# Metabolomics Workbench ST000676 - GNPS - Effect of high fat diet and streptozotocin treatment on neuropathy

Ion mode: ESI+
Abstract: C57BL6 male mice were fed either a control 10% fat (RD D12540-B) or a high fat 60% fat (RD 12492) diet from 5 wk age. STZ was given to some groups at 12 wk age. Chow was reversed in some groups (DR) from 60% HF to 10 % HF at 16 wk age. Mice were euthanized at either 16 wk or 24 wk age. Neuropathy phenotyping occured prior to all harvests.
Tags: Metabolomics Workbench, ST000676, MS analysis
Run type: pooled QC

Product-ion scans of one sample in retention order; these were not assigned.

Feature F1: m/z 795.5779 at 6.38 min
184.073  15.45
623.506  9.37
747.492  12.92
784.588  100.00
785.592  8.93
795.576  34.64

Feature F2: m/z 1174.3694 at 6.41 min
184.071  6.17
721.492  4.70
746.572  18.86
758.565  23.23
759.573  4.03
780.553  38.96
784.586  100.00
785.590  10.78
806.563  74.12
807.575  9.56

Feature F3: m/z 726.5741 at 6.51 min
184.072  14.79
546.514  3.45
585.529  34.16
585.568  1.59
708.546  1.75
708.576  1.75
708.619  2.18
726.573  100.00

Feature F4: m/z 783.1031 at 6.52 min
184.073  100.00
185.076  5.65
759.577  3.52

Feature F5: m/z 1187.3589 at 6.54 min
756.542  10.24
757.549  8.04
772.598  8.64
784.585  24.33
806.572  36.25
807.570  11.00
808.590  12.85
830.549  14.59
832.573  12.61
1187.357  100.00

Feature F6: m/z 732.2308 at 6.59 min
184.073  100.00
185.076  12.59
714.599  3.32

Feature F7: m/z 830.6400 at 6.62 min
184.072  11.83
647.502  4.18
771.492  6.66
772.586  100.00

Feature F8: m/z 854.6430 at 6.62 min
184.072  10.61
796.585  100.00
854.636  38.13

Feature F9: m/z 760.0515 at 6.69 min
86.097  4.16
124.999  9.84
184.072  100.00
184.856  4.11
184.961  7.52
185.167  4.47
496.340  8.75
504.345  3.71
577.520  3.60
758.162  23.02

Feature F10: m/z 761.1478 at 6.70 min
86.097  4.88
124.999  10.62
184.072  100.00
184.961  3.42
185.075  14.00
496.340  3.40
758.160  4.47
759.159  4.25

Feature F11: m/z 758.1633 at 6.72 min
184.073  100.00
185.077  5.34

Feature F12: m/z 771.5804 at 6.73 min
184.073  48.43
185.076  5.67
577.518  3.54
599.501  8.68
723.494  14.22
760.586  100.00
761.589  10.24

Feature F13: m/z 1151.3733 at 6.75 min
184.076  6.75
599.497  4.17
723.490  7.35
760.586  76.76
761.586  11.62
782.568  100.00
783.570  8.56
1151.365  24.71

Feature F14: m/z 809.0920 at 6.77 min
184.073  73.64
625.517  22.77
749.512  21.17
750.513  16.01
760.585  100.00
761.589  77.81
782.563  94.55
783.570  67.67
797.507  12.10
809.086  33.10

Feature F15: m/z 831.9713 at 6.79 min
184.073  39.87
185.075  3.03
649.515  8.56
773.508  11.24
786.600  11.38
808.574  4.00
810.600  73.73
811.602  100.00
812.614  17.80

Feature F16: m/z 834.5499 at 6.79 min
86.097  4.22
125.000  9.13
184.072  100.00
184.857  6.28
184.963  4.85
185.168  4.84
524.373  9.00
550.331  4.16
651.533  4.18
831.942  32.35

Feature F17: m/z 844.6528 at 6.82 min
184.072  12.30
786.603  100.00
844.649  37.84

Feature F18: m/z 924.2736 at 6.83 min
281.050  5.90
341.022  9.66
355.069  18.19
371.103  23.86
429.088  17.63
445.122  15.10
811.605  5.39
889.213  4.67
889.253  8.89
924.271  100.00

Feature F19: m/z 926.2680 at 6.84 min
184.076  8.28
355.065  12.15
356.069  8.22
357.067  10.05
371.094  9.23
431.095  7.12
810.598  32.42
811.611  49.07
891.231  9.19
926.273  100.00

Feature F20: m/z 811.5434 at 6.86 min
86.097  4.29
124.999  9.60
184.072  100.00
184.857  4.87
184.961  5.51
185.074  34.55
524.372  4.09
525.375  5.23
809.020  24.11

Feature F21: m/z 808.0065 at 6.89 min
184.073  36.55
185.076  3.38
603.536  5.69
625.518  23.33
749.503  39.84
786.602  81.35
787.606  100.00
788.610  29.79

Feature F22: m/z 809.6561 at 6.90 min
184.073  100.00
604.538  8.38
625.515  9.04
626.520  35.82
649.516  4.75
749.506  9.49
750.513  52.50
773.510  4.97
786.602  42.08
787.603  6.11

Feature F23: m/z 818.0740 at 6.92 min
184.074  3.85
502.332  5.96
503.329  2.38
506.363  10.26
507.368  2.24
526.326  5.86
627.542  2.23
675.940  3.10
677.550  5.22
818.075  100.00

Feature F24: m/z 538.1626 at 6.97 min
264.269  13.00
281.051  24.21
282.053  10.03
283.050  27.37
343.019  7.59
417.032  12.83
505.110  20.89
520.505  14.98
521.136  21.04
538.166  100.00

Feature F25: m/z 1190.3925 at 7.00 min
184.070  9.49
746.612  8.51
774.606  18.12
783.576  8.72
784.598  9.52
786.606  100.00
787.614  13.19
808.586  86.06
809.568  9.10
812.613  8.72

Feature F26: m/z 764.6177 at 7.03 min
184.073  12.94
579.535  81.25
623.539  16.61
764.614  100.00

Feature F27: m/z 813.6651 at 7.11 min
125.000  6.97
184.073  100.00
185.076  40.83
524.369  3.51
525.375  4.36
811.028  19.50

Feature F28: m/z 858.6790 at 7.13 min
184.072  8.56
653.549  8.47
675.533  63.64
799.526  86.54
800.617  100.00
855.857  3.06

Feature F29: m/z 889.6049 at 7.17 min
184.072  14.78
219.174  45.90
362.170  11.07
686.379  24.13
742.444  14.59
743.459  18.52
798.499  12.49
799.514  100.00
802.634  20.99
807.631  24.27

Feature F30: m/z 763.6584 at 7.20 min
124.999  6.40
184.073  100.00
185.076  44.12
511.357  3.22
761.173  15.09
